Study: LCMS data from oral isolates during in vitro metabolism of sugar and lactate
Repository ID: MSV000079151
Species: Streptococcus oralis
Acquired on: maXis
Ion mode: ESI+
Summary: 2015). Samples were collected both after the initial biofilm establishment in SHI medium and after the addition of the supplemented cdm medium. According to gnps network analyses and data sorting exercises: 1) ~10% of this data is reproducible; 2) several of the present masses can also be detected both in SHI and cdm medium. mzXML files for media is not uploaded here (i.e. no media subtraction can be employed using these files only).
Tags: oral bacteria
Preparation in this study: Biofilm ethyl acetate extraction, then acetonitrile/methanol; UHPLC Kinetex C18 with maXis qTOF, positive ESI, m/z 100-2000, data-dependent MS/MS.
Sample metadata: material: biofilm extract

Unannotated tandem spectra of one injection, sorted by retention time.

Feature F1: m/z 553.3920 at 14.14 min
# m/e;Abundance
129.9843;5.8
206.0993;7.5
216.9205;6.4
217.1052;6.1
233.1864;5.7
260.0868;7.2
281.9385;5.6
283.2935;5.6
296.2544;6.1
298.3473;6.5
300.1689;6.5
313.1810;8.3
418.9815;5.7
420.8778;5.9
464.5219;13.4
513.3962;6.7
550.5513;13.9
550.6284;40.0
550.6915;6.4
551.4665;7.4
551.6309;19.9
553.3876;100.0

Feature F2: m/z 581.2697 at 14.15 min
# m/e;Abundance
96.0804;10.9
116.0550;23.5
135.0066;9.9
136.1154;10.4
144.0551;10.9
145.0960;10.6
150.1281;27.3
151.1266;10.9
172.1140;14.4
217.9300;10.4
242.2440;10.2
244.9743;10.2
255.2947;9.7
282.2727;9.9
379.9175;9.5
396.9155;9.9
541.3961;12.5
552.2899;9.5
578.4054;9.7
578.4797;13.1
579.4147;17.3
581.2696;100.0

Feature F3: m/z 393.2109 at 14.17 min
# m/e;Abundance
106.9671;9.6
129.9887;7.6
132.9965;7.3
158.9629;15.0
187.9491;11.1
189.0503;6.6
226.9497;15.0
239.0854;9.3
243.9474;6.9
256.9348;5.1
257.0369;5.8
265.0755;5.2
265.9576;5.1
291.1892;7.9
322.9599;6.6
324.1591;5.7
347.2076;4.8
351.0154;4.0
391.2185;6.4
391.2775;5.7
391.3240;4.9
393.2079;100.0

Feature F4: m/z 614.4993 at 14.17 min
# m/e;Abundance
135.0077;22.1
150.1278;92.3
189.0284;21.3
203.1357;23.2
203.1783;23.2
215.1010;19.8
217.1103;23.5
231.1727;20.2
239.9540;18.7
282.2790;37.9
282.3194;19.1
301.2143;19.8
312.3240;100.0
313.3237;32.0
327.1940;19.1
375.2959;24.2
530.8563;18.7
577.4468;25.0
611.4508;25.7
611.5699;19.1
612.4564;55.9
612.5582;36.4

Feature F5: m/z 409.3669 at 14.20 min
# m/e;Abundance
135.0025;5.9
139.1435;5.1
172.9204;5.3
175.0361;6.1
185.8894;4.0
189.1625;4.0
217.1901;4.8
226.2218;5.5
230.9034;4.5
262.1802;5.0
270.9758;4.1
271.2349;5.4
275.1625;4.3
283.2370;5.8
284.2555;4.6
338.3390;5.8
378.3866;5.6
380.2393;4.1
395.3784;4.1
407.2524;5.9
407.3545;7.2
409.3641;100.0

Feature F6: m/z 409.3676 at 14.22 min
# m/e;Abundance
107.9636;8.8
135.0006;8.2
138.1242;7.3
148.1128;9.5
199.0155;8.6
205.0435;10.2
216.9262;6.2
228.0935;8.2
245.1923;6.6
257.1837;7.0
270.9774;8.5
282.3094;7.8
317.2025;6.3
339.1851;6.2
343.2178;7.8
362.9233;8.8
366.9609;6.3
380.3130;5.7
389.0093;6.2
407.3278;8.9
407.3650;13.6
409.3660;100.0

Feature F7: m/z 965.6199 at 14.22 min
# m/e;Abundance
134.1005;12.0
150.1202;9.6
158.9666;8.6
275.2054;13.7
326.8736;9.3
383.2840;9.3
430.9236;12.7
466.8971;10.5
494.5678;8.9
518.9196;10.4
521.3099;9.3
522.5891;15.4
632.5368;9.8
683.3637;10.0
685.3679;11.1
695.8994;9.1
733.9810;8.4
770.8265;9.5
803.6302;8.9
829.5742;9.8
829.6773;11.8
965.6151;100.0

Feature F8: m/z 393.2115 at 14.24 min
# m/e;Abundance
132.9873;5.8
135.0077;10.2
147.0997;5.4
158.9644;6.6
173.0774;7.2
182.9650;5.3
225.1634;4.7
226.9509;13.4
257.9342;6.0
278.9820;8.8
308.9905;4.5
327.1471;7.0
389.1741;4.8
390.0423;4.7
391.1869;4.5
391.2223;4.4
391.3680;6.9
393.2097;100.0

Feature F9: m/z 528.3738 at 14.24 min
# m/e;Abundance
129.9864;26.9
148.0038;23.2
155.0465;20.9
174.0816;23.2
210.1156;18.3
226.9512;46.5
244.0764;61.5
245.0846;20.9
272.3220;26.2
282.3163;18.3
306.2824;21.3
355.2485;33.6
485.2074;25.2
485.3772;18.9
524.6017;18.6
525.4683;19.9
525.6030;40.2
526.3149;19.9
526.4134;21.6
526.5152;32.6
526.5870;58.8
528.3707;100.0

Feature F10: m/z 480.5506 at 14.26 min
# m/e;Abundance
107.9738;10.2
270.3112;9.2
301.2176;6.8
311.2192;7.1
337.2926;8.5
352.2840;8.1
412.2945;7.8
433.3559;8.2
438.3625;7.4
439.1429;6.9
439.3632;6.5
440.3941;6.8
441.1253;8.9
441.2941;7.1
441.3195;7.8
477.3719;8.3
477.4285;8.9
477.4873;9.6
478.2402;6.6
478.4339;8.9
478.4688;13.0
480.5485;100.0

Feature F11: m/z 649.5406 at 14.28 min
# m/e;Abundance
129.1414;12.9
136.1152;12.0
150.1269;35.3
152.9349;11.5
158.9646;13.1
226.9473;10.4
262.2573;12.4
321.1310;10.7
323.2546;18.9
324.2504;20.2
327.3052;11.6
341.1706;10.4
362.9168;15.3
378.1733;10.9
442.1959;13.3
442.8658;11.6
492.5600;15.6
646.5320;11.3
647.4340;20.4
647.5240;12.2
647.5956;20.2
649.5370;100.0

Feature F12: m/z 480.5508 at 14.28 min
# m/e;Abundance
140.9734;8.4
158.9740;6.7
173.1139;8.7
216.9231;7.9
217.1054;19.6
218.9091;7.6
219.0004;8.8
229.2731;9.2
243.9378;11.6
260.1441;7.9
270.3176;7.1
273.9059;8.1
310.3155;8.1
316.2176;6.9
324.2125;8.5
344.2396;6.8
414.2282;7.7
434.3383;7.6
435.3647;11.9
478.4287;6.8
478.5125;7.3
480.5505;100.0

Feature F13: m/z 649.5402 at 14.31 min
# m/e;Abundance
150.1279;100.0
151.1343;11.4
158.9646;9.6
172.1126;10.7
175.1230;9.9
226.9546;11.6
241.9280;9.4
256.2812;10.4
386.3056;11.4
447.8997;15.4
515.8911;10.4
581.4039;9.7
609.4185;9.9
645.6075;13.1
646.4432;12.3
646.5146;13.1
647.3836;10.6
647.4518;20.5
647.5128;30.0
647.7432;10.7
647.9509;10.1
649.5335;44.2

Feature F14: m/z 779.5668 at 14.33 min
# m/e;Abundance
150.1262;5.7
175.0336;5.5
203.0536;5.4
215.1654;5.9
217.1030;5.4
261.1507;5.8
265.9610;6.5
312.2563;6.5
313.2751;8.5
314.2761;5.9
497.3063;9.9
498.3068;7.7
523.3221;11.8
524.3195;7.7
577.7582;5.6
617.5074;5.6
641.0649;5.6
694.4097;5.7
775.5664;5.4
776.5225;12.4
777.5719;6.1
779.5598;100.0

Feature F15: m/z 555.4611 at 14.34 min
# m/e;Abundance
135.1027;6.1
150.1279;6.9
173.1247;6.4
216.9118;5.6
282.3096;21.9
317.2737;6.5
321.0531;6.1
352.8906;6.4
367.4036;6.5
420.8903;9.1
422.8866;6.5
446.2234;6.6
457.3528;6.4
483.5391;8.3
493.5464;6.0
514.3895;7.3
516.1808;5.8
553.2726;6.3
553.3945;6.1
553.4484;12.8
553.6179;10.0
555.4551;100.0

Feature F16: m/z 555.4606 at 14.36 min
# m/e;Abundance
150.1327;6.8
158.9659;10.6
159.0771;7.2
172.1153;6.8
226.9514;9.1
228.1658;7.9
254.2796;7.4
261.1437;6.9
282.3141;7.2
285.2026;7.2
334.2625;6.7
350.8925;7.2
465.5265;10.2
484.5416;7.4
511.3996;6.9
513.4086;9.3
552.4489;7.2
552.6003;12.9
553.2870;6.8
553.4465;12.1
553.6376;7.4
555.4594;100.0

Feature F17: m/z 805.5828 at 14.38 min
# m/e;Abundance
118.0592;11.3
142.0578;11.0
150.1314;16.8
158.9750;12.3
167.9966;11.0
172.1114;11.0
205.0833;11.2
217.1021;12.7
221.9704;11.7
226.9482;26.8
270.9727;12.9
352.8297;11.5
394.0340;13.4
490.8746;11.7
523.3282;24.8
524.3420;17.4
765.5366;10.8
802.2960;15.3
802.5764;17.0
803.6788;13.2
803.7356;11.7
805.5764;100.0

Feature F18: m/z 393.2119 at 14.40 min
# m/e;Abundance
129.9864;3.5
150.1299;5.5
158.8436;3.3
158.9688;4.9
159.1698;3.6
175.1440;3.2
200.9574;2.9
216.9232;5.3
226.9481;6.7
248.1428;5.1
268.2082;6.1
284.2840;3.2
295.1589;5.4
322.9740;3.4
323.3819;4.7
327.0174;3.3
346.1551;4.4
362.1766;2.9
391.1763;6.6
391.2262;2.4
391.3251;5.5
393.2088;100.0

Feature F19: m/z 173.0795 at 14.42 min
# m/e;Abundance
115.0491;4.8
132.0801;4.7
134.0936;2.9
135.1027;3.8
158.0960;3.7
159.0821;2.1
159.1097;4.1
160.1004;4.1
171.1013;4.6
173.0784;100.0

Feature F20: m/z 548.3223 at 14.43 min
# m/e;Abundance
149.1367;11.0
150.1278;40.2
156.1421;15.4
187.0498;11.2
208.9576;15.8
216.9186;11.8
226.9571;13.0
240.2717;11.8
254.2399;11.0
270.9990;11.8
272.1862;11.4
273.2544;11.2
284.9639;11.0
298.3498;25.4
319.9982;14.0
359.2007;100.0
360.2022;18.5
361.2054;39.4
529.3716;14.4
545.3613;16.2
546.5012;22.3
548.3196;46.2

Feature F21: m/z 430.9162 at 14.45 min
# m/e;Abundance
90.9785;6.9
158.9621;21.8
159.9682;8.9
161.1193;10.7
224.0659;7.9
226.8390;5.6
226.9519;100.0
227.0249;5.2
227.9665;8.9
228.9541;5.6
269.3047;6.8
274.2621;8.0
294.9439;6.2
364.3353;5.6
393.2998;7.1
408.1312;5.7
416.3216;6.8
428.3152;7.3
428.3662;6.9
428.4280;7.3
429.2812;8.0
429.3271;7.4

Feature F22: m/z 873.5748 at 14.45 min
# m/e;Abundance
135.0032;13.0
150.1285;60.0
151.1304;15.2
200.9607;19.2
226.9490;40.3
231.1365;14.9
313.2628;15.2
362.9277;39.3
396.9176;14.0
433.0002;12.8
435.8915;12.6
523.3276;27.5
576.5150;14.5
634.8818;16.6
734.8160;14.7
805.5772;100.0
806.5844;54.5
808.5861;21.8
828.5660;13.5
866.1444;17.5
870.8205;14.0
871.7267;35.8

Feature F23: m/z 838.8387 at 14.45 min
# m/e;Abundance
122.0937;13.5
135.1049;22.5
150.1273;36.5
152.1313;11.2
216.9146;11.2
226.9509;100.0
227.9556;19.6
265.9480;10.8
294.9378;18.2
324.9095;12.7
357.1647;10.8
362.9166;15.5
430.9145;21.0
498.8959;25.3
566.8916;16.5
568.8899;13.9
600.8502;11.4
634.8690;11.4
673.9158;11.4
702.8557;25.5
770.8574;11.0
778.5653;11.0

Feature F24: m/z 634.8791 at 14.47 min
# m/e;Abundance
150.1277;53.5
150.1911;11.6
158.9668;21.7
164.9258;11.0
198.9483;12.5
199.1449;11.6
226.9483;100.0
294.9508;11.2
303.2144;13.4
323.2678;12.5
329.9106;11.2
362.9268;35.1
364.9200;13.0
368.2930;12.1
373.1403;14.5
430.9166;67.3
432.9383;13.2
433.3069;11.4
464.3552;11.0
468.2617;11.6
560.3073;12.5
597.3481;12.1

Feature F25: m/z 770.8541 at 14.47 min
# m/e;Abundance
150.1281;60.9
151.1313;15.4
158.9642;32.1
174.1501;13.7
185.0737;17.9
199.1533;18.7
200.9511;29.1
226.9509;100.0
255.2026;15.6
258.2766;15.9
302.0061;15.1
315.2316;14.5
362.9242;28.8
363.9291;15.4
388.2133;16.2
430.9150;30.4
451.0078;20.1
498.8929;26.8
566.8896;55.6
625.4051;14.8
694.4623;17.0
768.6129;27.7

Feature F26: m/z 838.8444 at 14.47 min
# m/e;Abundance
116.0547;12.2
150.1275;46.3
151.1304;15.3
158.9640;41.3
172.1113;12.7
226.9513;100.0
226.9890;16.2
227.9541;15.9
243.9352;11.8
261.1342;15.1
339.2917;12.2
430.9221;28.6
470.8017;12.7
498.9079;12.4
566.8816;29.7
577.8540;12.9
634.8729;22.3
702.6627;13.3
702.8604;29.7
781.7286;12.2
836.5368;14.0
836.7844;12.9

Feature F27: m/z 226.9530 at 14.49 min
# m/e;Abundance
95.0570;58.9
97.1014;100.0
111.1174;58.9
134.0544;53.9
141.9820;51.0
142.1576;41.2
150.1373;45.1
158.9671;55.9
166.0599;54.9
166.1676;44.1
184.1191;25.5
184.2075;55.9
185.2233;39.2
186.9873;32.4
197.1027;39.2
208.1747;68.6
210.1129;68.6
211.1180;37.3
225.1297;58.9

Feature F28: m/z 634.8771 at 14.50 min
# m/e;Abundance
135.1026;14.4
136.1107;15.9
137.1180;13.9
150.1265;32.4
158.9629;100.0
159.9694;13.9
226.9528;85.1
227.9546;22.6
241.2043;14.2
283.2566;18.3
316.3029;14.4
338.2000;14.4
362.9292;39.4
363.0107;13.9
410.8334;14.4
430.9078;53.9
432.9795;15.9
498.9011;18.3
595.4368;19.0
619.6348;14.4
632.5021;15.6
632.5556;23.6

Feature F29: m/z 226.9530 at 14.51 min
# m/e;Abundance
97.1037;36.2
98.9620;60.3
110.1004;30.5
115.1330;33.9
119.9748;30.5
140.9979;40.8
158.9633;100.0
166.1710;28.2
167.0727;28.7
167.1444;31.0
167.1697;35.6
170.0908;31.6
184.1065;28.2
184.2029;55.7
186.0641;29.3
208.1683;29.9
209.1026;37.4
209.1716;29.9
210.1110;28.2
211.1248;36.2
212.1236;37.9
225.1407;57.5
